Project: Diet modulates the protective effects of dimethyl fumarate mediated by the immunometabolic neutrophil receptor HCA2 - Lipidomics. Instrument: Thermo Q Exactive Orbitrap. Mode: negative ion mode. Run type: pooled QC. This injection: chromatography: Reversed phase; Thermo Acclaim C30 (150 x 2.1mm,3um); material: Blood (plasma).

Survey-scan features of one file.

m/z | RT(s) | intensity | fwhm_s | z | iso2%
616.930 | 1303 | 7.7e4 | 14 | - | -
820.893 | 1303 | 7.4e4 | 14 | - | -
701.102 | 1303 | 7.1e4 | 14 | - | -
698.875 | 1303 | 7.0e4 | 11 | - | -
1078.827 | 1303 | 6.8e4 | 11 | - | -
840.792 | 1303 | 6.8e4 | 11 | - | -
769.090 | 1303 | 6.7e4 | 11 | - | -
1054.783 | 1303 | 6.6e4 | 11 | - | -
888.882 | 1303 | 6.6e4 | 17 | - | -
837.077 | 1303 | 6.5e4 | 14 | - | -
1068.800 | 1303 | 6.2e4 | 11 | - | -
442.895 | 1303 | 6.2e4 | 14 | - | -
852.818 | 1303 | 6.2e4 | 11 | - | -
630.887 | 1303 | 6.0e4 | 14 | - | -
766.862 | 1303 | 5.9e4 | 11 | - | -
1132.802 | 1303 | 5.7e4 | 11 | - | -
706.816 | 1303 | 5.4e4 | 11 | - | -
730.859 | 1303 | 5.4e4 | 17 | - | -
500.854 | 1303 | 5.4e4 | 11 | - | -
834.851 | 1303 | 5.3e4 | 11 | - | -
638.828 | 1303 | 5.3e4 | 11 | - | -
570.839 | 1303 | 5.2e4 | 11 | - | -
842.791 | 1303 | 5.0e4 | 14 | - | -
1122.772 | 1303 | 4.9e4 | 11 | - | -
920.805 | 1303 | 4.7e4 | 11 | - | -
1146.817 | 1303 | 4.6e4 | 11 | - | -
908.782 | 1303 | 4.6e4 | 11 | - | -
662.871 | 1303 | 4.6e4 | 11 | - | -
956.869 | 1303 | 4.4e4 | 11 | - | -
848.866 | 1303 | 4.4e4 | 11 | - | -
902.838 | 1303 | 4.2e4 | 11 | - | -
988.793 | 1303 | 4.1e4 | 14 | - | -
594.883 | 1303 | 4.1e4 | 14 | - | -
1024.859 | 1303 | 4.0e4 | 17 | - | -
990.782 | 1303 | 3.9e4 | 14 | - | -
780.877 | 1303 | 3.9e4 | 11 | - | -
786.819 | 1303 | 3.8e4 | 20 | - | -
946.840 | 1303 | 3.8e4 | 14 | - | -
878.853 | 1303 | 3.8e4 | 11 | - | -
712.890 | 1303 | 3.7e4 | 11 | - | -
